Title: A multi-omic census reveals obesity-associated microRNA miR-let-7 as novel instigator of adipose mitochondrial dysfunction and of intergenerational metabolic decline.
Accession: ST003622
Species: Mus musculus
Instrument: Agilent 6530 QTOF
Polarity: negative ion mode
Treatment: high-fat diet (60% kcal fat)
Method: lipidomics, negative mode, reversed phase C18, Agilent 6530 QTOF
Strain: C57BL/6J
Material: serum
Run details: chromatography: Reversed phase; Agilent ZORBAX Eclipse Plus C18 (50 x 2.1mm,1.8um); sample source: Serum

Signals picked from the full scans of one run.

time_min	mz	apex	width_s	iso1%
5.93	269.245	1.2e3	13	-
5.94	547.435	3.2e3	6	46
5.95	1026.597	2.8e3	11	61
5.95	217.122	2.0e3	13	-
5.96	737.532	1.3e3	14	-
5.96	886.601	1.2e3	7	-
5.97	172.031	1.9e3	12	-
5.97	221.008	1.2e3	5	-
5.97	489.392	3.2e3	7	37
5.97	819.612	1.8e3	4	-
5.97	762.528	1.5e3	5	-
5.97	156.027	1.5e3	14	-
5.97	203.027	1.4e3	18	-
5.98	1002.605	1.4e3	10	-
5.98	202.035	1.3e3	3	-
5.99	918.621	2.6e3	7	60
5.99	740.601	2.2e3	6	58
5.99	800.623	2.1e3	7	56
5.99	840.586	1.8e3	7	-
5.99	121.030	1.8e3	21	-
5.99	1009.615	1.4e3	15	-
5.99	365.264	1.4e3	25	-
5.99	1108.600	1.3e3	7	58
5.99	467.407	1.2e3	11	-
6.00	778.616	1.9e3	7	-
6.00	838.639	1.8e3	7	53
6.00	225.005	1.6e3	6	-
6.01	976.625	2.7e3	8	50
6.01	842.581	1.3e3	6	-
6.02	906.551	2.6e3	7	57
6.02	1114.616	1.4e3	10	74
6.02	186.038	1.3e3	24	-
6.02	902.601	3.3e3	8	55
6.02	830.555	1.7e3	4	-
6.02	622.539	1.7e3	9	59
6.02	577.448	1.4e3	9	-
6.03	628.548	2.1e3	7	39
6.03	538.517	1.6e3	6	53
6.03	988.550	1.4e3	7	-
6.03	447.205	1.3e3	17	-
6.04	369.299	2.6e3	8	-
6.05	563.435	3.5e3	7	48
6.05	637.466	1.8e3	7	47
6.05	874.573	1.7e3	3	-
6.05	101.001	1.7e3	10	-
6.05	925.651	1.6e3	5	-
6.05	254.219	1.2e3	18	-
6.05	574.492	1.1e3	5	-
6.06	770.594	3.0e3	8	48
6.06	878.565	2.2e3	6	53
6.06	269.243	1.5e3	7	-
6.06	984.609	1.1e3	8	-
6.07	768.761	1.3e3	4	-
6.07	924.560	1.2e3	3	-
6.07	797.583	1.2e3	9	-
6.07	1012.553	2.7e3	9	-
6.07	580.526	1.2e3	11	-
6.08	449.359	3.5e3	17	-
6.08	1006.537	1.4e3	7	-
6.08	1029.615	1.2e3	8	-
6.09	736.527	2.2e3	15	-
6.09	782.532	2.1e3	7	-
6.09	672.575	1.2e3	7	-
6.09	1189.757	1.2e3	5	-
6.10	1013.557	1.5e3	7	51
6.10	856.608	1.2e3	8	-
6.10	297.084	1.1e3	25	-
6.11	924.581	1.6e3	5	-
6.11	1192.617	1.3e3	8	59
6.11	467.408	1.3e3	8	-
6.11	276.990	1.3e3	9	-
6.11	696.542	1.2e3	6	-
6.12	798.639	2.4e3	5	-
6.12	1028.609	2.0e3	8	-
6.12	101.004	1.8e3	4	-
6.12	840.624	1.7e3	4	-
6.12	1035.630	2.4e3	8	45
6.12	1116.631	1.6e3	8	74
6.12	393.372	1.2e3	9	-
6.12	1110.614	1.2e3	10	-
6.12	473.633	1.2e3	4	-
6.13	762.540	2.0e3	15	-
6.13	422.130	1.4e3	11	-
6.13	309.180	1.3e3	4	-
6.13	783.534	1.1e3	9	-
6.14	610.539	2.2e3	7	40
6.14	217.121	2.0e3	12	-
6.14	292.021	1.5e3	4	-
6.14	855.626	1.4e3	7	-
6.15	113.988	1.2e3	21	-
6.16	784.548	1.4e3	10	55
6.17	565.446	2.6e3	7	40
6.17	772.571	2.4e3	3	-
6.17	940.627	2.0e3	8	63
6.17	269.245	1.7e3	13	-
6.17	253.031	1.7e3	16	-
6.17	784.557	1.6e3	9	49
6.18	925.660	2.8e3	10	-
6.18	703.545	2.2e3	10	33
6.18	876.612	2.0e3	4	83
6.18	529.458	1.7e3	29	-
6.18	796.603	1.5e3	4	-
6.18	817.568	1.4e3	3	-
6.18	596.536	1.2e3	10	-
6.19	822.583	2.2e3	10	-
6.19	203.029	1.7e3	19	-
6.19	225.005	1.5e3	4	-
6.19	221.006	1.2e3	6	-
6.20	300.009	1.9e3	45	-
6.21	375.178	2.8e3	57	-
6.21	876.622	2.7e3	8	62
6.21	1086.615	1.7e3	12	-
6.21	595.540	1.4e3	9	-
6.21	335.033	1.2e3	12	-
6.21	772.587	3.3e3	7	-
6.21	793.557	3.2e3	8	-
6.21	906.626	2.9e3	9	63
6.21	283.031	2.0e3	14	-
6.21	1093.635	1.6e3	13	-
6.21	1634.231	1.3e3	7	97
6.21	382.010	1.2e3	14	-
6.22	900.600	1.9e3	11	63
6.22	363.250	1.7e3	38	-
6.22	1005.615	1.6e3	10	-
6.22	964.626	1.4e3	8	54
6.22	823.584	1.3e3	9	-
6.22	833.580	1.3e3	6	-
6.22	718.541	1.3e3	6	-
6.23	969.609	3.6e3	6	-
6.23	952.645	2.9e3	2	-
6.23	269.093	1.9e3	6	-
6.23	1168.616	1.5e3	11	-
6.23	1087.617	1.2e3	11	-
6.24	269.088	2.3e3	25	-
6.24	828.645	1.2e3	9	64
6.25	1004.612	2.6e3	11	-
6.25	904.591	1.2e3	8	48
6.25	667.512	1.1e3	16	-
6.26	951.670	3.3e3	9	-
6.26	830.624	2.6e3	14	-
6.26	970.614	2.4e3	7	42
6.26	884.627	1.8e3	8	-
6.26	804.627	1.2e3	10	73
6.26	769.559	3.5e3	6	-
6.26	773.588	1.8e3	10	-
6.26	850.594	1.6e3	8	-
6.27	1092.632	2.7e3	12	-
6.27	284.266	1.4e3	68	-
6.28	1174.636	1.3e3	11	63
6.29	952.656	2.6e3	7	-
6.29	852.620	1.5e3	4	74
6.30	475.210	1.6e3	27	-
6.30	1033.679	1.5e3	8	-
6.30	463.375	1.5e3	19	42
6.31	878.626	3.1e3	9	58
6.31	880.637	1.9e3	14	50
6.31	225.010	1.6e3	9	-
6.31	150.998	1.6e3	61	-
6.31	834.598	1.5e3	10	-
6.31	223.139	1.9e3	5	-
6.31	352.212	1.9e3	71	-
6.31	876.644	1.2e3	8	-
6.32	225.006	2.0e3	5	-
6.32	913.657	1.9e3	8	82
6.32	800.623	1.8e3	8	58
6.32	283.035	1.7e3	5	-
6.33	824.651	3.2e3	4	48
6.33	792.595	2.8e3	3	50
6.33	786.644	2.8e3	8	51
6.33	926.621	2.0e3	15	-
6.33	920.640	1.2e3	9	-
6.34	288.017	1.8e3	9	-
6.34	757.622	1.8e3	8	-
6.34	836.621	1.8e3	8	83
6.34	475.212	1.2e3	5	-
6.34	219.007	1.2e3	5	-
6.34	455.012	1.1e3	20	-
6.35	335.034	1.5e3	9	-
6.35	1191.766	1.2e3	6	83
6.36	321.000	1.3e3	17	-
6.36	447.202	1.1e3	27	-
6.36	818.596	2.5e3	17	-
6.36	791.594	2.2e3	9	-
6.36	113.071	2.0e3	3	-
6.36	247.169	1.7e3	5	-
6.36	529.459	1.6e3	11	-
6.36	793.575	1.6e3	7	-
6.36	822.623	1.4e3	7	-
6.37	291.158	2.6e3	2	-
6.37	1021.672	1.2e3	4	-
6.38	401.139	1.2e3	11	-
6.39	939.666	2.4e3	8	-
6.39	1116.665	1.2e3	9	-
6.40	1020.554	3.7e3	7	62
6.40	808.547	3.2e3	8	56
6.40	827.588	1.2e3	3	-
6.41	1014.548	1.4e3	6	64
6.41	908.573	1.3e3	4	58
6.41	481.424	2.4e3	16	45
6.41	382.375	2.2e3	20	-
